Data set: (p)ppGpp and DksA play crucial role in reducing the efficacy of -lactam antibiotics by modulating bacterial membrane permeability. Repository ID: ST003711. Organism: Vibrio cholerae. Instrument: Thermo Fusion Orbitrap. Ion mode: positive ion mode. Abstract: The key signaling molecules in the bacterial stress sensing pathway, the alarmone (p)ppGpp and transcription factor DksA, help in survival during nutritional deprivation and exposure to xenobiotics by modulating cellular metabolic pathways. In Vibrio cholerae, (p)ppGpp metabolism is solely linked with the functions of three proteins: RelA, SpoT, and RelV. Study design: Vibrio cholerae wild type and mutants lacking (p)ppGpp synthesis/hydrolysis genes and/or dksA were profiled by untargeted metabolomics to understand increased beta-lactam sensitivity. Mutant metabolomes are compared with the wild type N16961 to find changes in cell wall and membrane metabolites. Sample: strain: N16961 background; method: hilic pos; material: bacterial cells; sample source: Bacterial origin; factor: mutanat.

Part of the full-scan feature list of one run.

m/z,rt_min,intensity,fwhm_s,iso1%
73.065,16.90,6.7e3,151,-
141.091,16.90,5.2e3,371,-
158.096,16.90,4.9e3,66,-
200.173,16.93,8.5e3,193,-
334.865,16.93,5.0e3,158,-
171.138,16.95,1.2e4,250,-
424.697,16.95,4.7e3,215,-
264.253,17.01,1.6e4,678,-
159.113,17.01,9.6e3,101,-
195.123,17.01,7.3e3,16,-
376.929,17.01,4.6e3,101,-
150.027,17.04,5.1e3,252,-
184.045,17.07,2.7e4,342,-
277.265,17.07,2.2e4,209,-
213.185,17.07,7.7e3,89,-
280.950,17.07,6.8e3,27,-
259.213,17.10,2.5e4,57,-
358.980,17.16,4.9e3,64,-
143.107,17.19,9.7e3,135,-
219.018,17.19,9.6e3,199,-
297.169,17.22,3.9e4,51,-
85.101,17.22,2.7e4,752,-
197.154,17.22,6.4e3,176,-
86.097,17.22,5.2e3,97,-
263.249,17.25,8.2e3,35,-
483.076,17.28,1.7e4,373,-
227.201,17.28,6.0e3,223,-
467.141,17.28,5.6e3,89,-
241.216,17.31,8.7e3,298,-
484.653,17.31,5.2e3,7,-
113.071,17.31,4.9e3,222,-
186.043,17.31,4.8e3,112,-
124.039,17.34,3.1e4,229,-
114.066,17.34,5.4e3,85,-
94.930,17.37,3.7e4,254,-
116.017,17.37,8.7e3,266,-
70.065,17.37,4.7e3,53,-
298.172,17.40,6.7e3,50,-
271.227,17.43,1.1e4,383,-
123.117,17.43,4.9e3,41,-
229.143,17.46,4.7e3,92,-
83.086,17.49,5.6e3,202,-
416.215,17.52,4.9e3,99,-
177.007,17.55,1.3e4,199,-
195.123,17.55,9.6e3,35,-
185.117,17.57,5.0e3,71,-
183.102,17.63,6.5e3,27,-
466.149,17.63,5.8e3,106,-
305.252,17.69,1.5e4,309,-
278.956,17.69,8.1e3,479,-
111.081,17.69,6.3e3,81,-
200.023,17.72,5.8e4,66,-
221.154,17.72,7.5e3,80,-
426.694,17.72,5.0e3,136,-
286.238,17.75,6.3e3,181,-
111.117,17.81,1.4e4,351,-
131.082,17.81,1.2e4,731,-
263.249,17.81,8.2e3,62,-
485.073,17.81,5.8e3,103,-
195.123,17.84,7.8e3,28,-
125.107,17.84,4.9e3,16,-
158.997,17.87,8.5e3,211,-
202.056,17.87,7.4e3,115,-
289.141,17.87,5.3e3,80,-
287.222,17.90,5.3e4,355,-
446.119,17.99,3.0e4,247,-
152.128,18.02,8.8e3,25,-
75.092,18.05,1.3e4,112,-
156.150,18.05,1.2e4,193,-
371.101,18.05,1.1e4,170,-
127.087,18.08,4.9e3,84,-
447.117,18.11,2.1e4,238,-
215.164,18.11,7.5e3,16,-
81.070,18.14,8.8e3,161,-
484.076,18.14,6.1e3,78,-
141.164,18.17,1.8e4,747,-
136.022,18.19,2.4e4,324,-
217.216,18.19,6.7e3,137,-
174.113,18.19,5.1e3,161,-
180.159,18.22,8.7e3,381,-
200.128,18.22,5.2e3,108,-
155.107,18.25,6.0e3,92,-
116.986,18.25,5.4e3,154,-
100.076,18.28,1.8e4,218,-
125.096,18.28,7.2e3,112,-
256.191,18.28,4.9e3,153,-
115.075,18.31,8.7e3,208,-
176.167,18.31,5.9e3,55,-
155.974,18.31,5.0e3,27,-
169.122,18.34,6.3e3,215,-
269.248,18.34,5.9e3,21,-
104.079,18.34,5.4e3,76,-
137.133,18.37,2.1e4,264,-
234.243,18.37,9.6e3,163,-
368.862,18.37,4.7e3,239,-
465.142,18.40,6.0e4,247,-
283.263,18.40,6.5e3,37,-
118.069,18.40,5.7e3,94,-
304.248,18.43,7.0e4,356,-
466.140,18.43,2.1e4,234,-
257.248,18.43,7.9e3,57,-
151.112,18.43,5.8e3,310,-
561.917,18.43,5.4e3,16,-
127.112,18.43,5.4e3,186,-
468.582,18.43,5.2e3,124,-
288.253,18.46,5.0e3,48,-
122.081,18.49,6.0e4,525,-
136.076,18.49,6.4e3,83,-
364.733,18.49,5.5e3,30,-
209.154,18.49,4.8e3,165,-
144.138,18.52,7.5e3,126,-
331.284,18.52,5.2e3,94,-
218.034,18.55,1.2e4,254,-
207.174,18.55,7.0e3,174,-
109.101,18.55,5.3e3,119,-
348.311,18.55,4.8e3,167,-
199.169,18.58,5.2e4,298,-
288.225,18.58,1.1e4,162,-
195.123,18.58,9.0e3,25,-
467.141,18.58,5.2e3,45,-
137.046,18.58,4.8e3,23,-
163.039,18.61,4.7e3,20,-
185.154,18.64,7.0e3,176,-
546.653,18.64,5.3e3,41,-
79.021,18.67,2.8e4,261,-
448.117,18.70,6.6e3,48,-
134.081,18.70,5.1e3,64,-
274.246,18.70,4.9e3,82,-
263.249,18.79,8.2e3,20,-
195.123,18.85,8.5e3,14,-
253.216,18.85,5.5e3,71,-
141.066,18.85,5.1e3,30,-
123.085,18.85,4.7e3,14,-
152.888,18.88,4.8e3,30,-
194.118,18.91,3.2e4,780,-
255.232,18.97,1.0e4,211,-
164.136,18.97,7.3e3,330,-
298.221,18.97,4.7e3,64,-
125.071,19.00,6.4e3,154,-
115.087,19.00,6.2e3,52,-
203.086,19.03,1.1e4,21,-
104.071,19.03,8.6e3,231,-
203.081,19.03,7.4e3,21,-
75.055,19.03,5.8e3,245,-
345.087,19.03,5.0e3,28,-
297.217,19.06,2.0e4,353,-
270.829,19.06,5.7e3,75,-
195.123,19.09,8.7e3,12,-
138.920,19.09,5.5e3,144,-
216.171,19.11,5.5e3,158,-
263.249,19.14,9.6e3,19,-
89.060,19.14,9.0e3,48,-
132.066,19.14,6.5e3,165,-
123.055,19.17,2.6e4,557,-
366.731,19.20,4.7e3,20,-
272.222,19.32,8.5e3,21,-
176.167,19.32,5.2e3,23,-
292.793,19.35,5.2e3,41,-
440.268,19.38,8.6e3,7,-
318.843,19.38,6.3e3,82,-
426.694,19.38,4.7e3,87,-
299.258,19.41,1.5e4,14,-
375.079,19.41,1.3e4,9,-
460.294,19.41,7.9e3,9,-
297.242,19.41,7.2e3,12,-
295.227,19.41,5.7e3,18,-
83.061,19.41,5.7e3,59,-
458.629,19.41,5.3e3,23,-
386.694,19.41,5.1e3,37,-
373.121,19.44,1.2e4,9,-
403.111,19.47,3.2e4,9,-
389.095,19.47,3.0e4,9,-
195.123,19.47,1.1e4,35,-
387.137,19.47,1.1e4,7,-
463.028,19.47,1.1e4,9,-
447.054,19.47,7.3e3,7,-
344.227,19.47,6.4e3,11,-
86.060,19.47,5.3e3,259,-
114.066,19.47,4.7e3,57,-
166.086,19.50,1.0e4,186,-
263.249,19.50,6.4e3,32,-
332.162,19.53,2.8e4,12,-
226.180,19.53,1.0e4,37,-
222.113,19.53,6.3e3,57,-
818.360,19.56,2.7e4,7,36
616.463,19.56,1.9e4,11,-
630.479,19.56,8.4e3,7,-
212.165,19.56,7.0e3,21,-
376.306,19.56,6.3e3,9,-
332.280,19.56,5.6e3,11,-
658.510,19.59,7.4e4,9,37
600.468,19.59,6.4e4,9,32
484.254,19.59,5.8e4,9,28
702.536,19.59,4.9e4,9,36
644.495,19.59,4.8e4,9,32
688.521,19.59,3.9e4,7,-
746.563,19.59,3.2e4,9,38
732.547,19.59,2.4e4,7,-
678.479,19.59,2.2e4,7,-
528.411,19.59,2.1e4,11,-
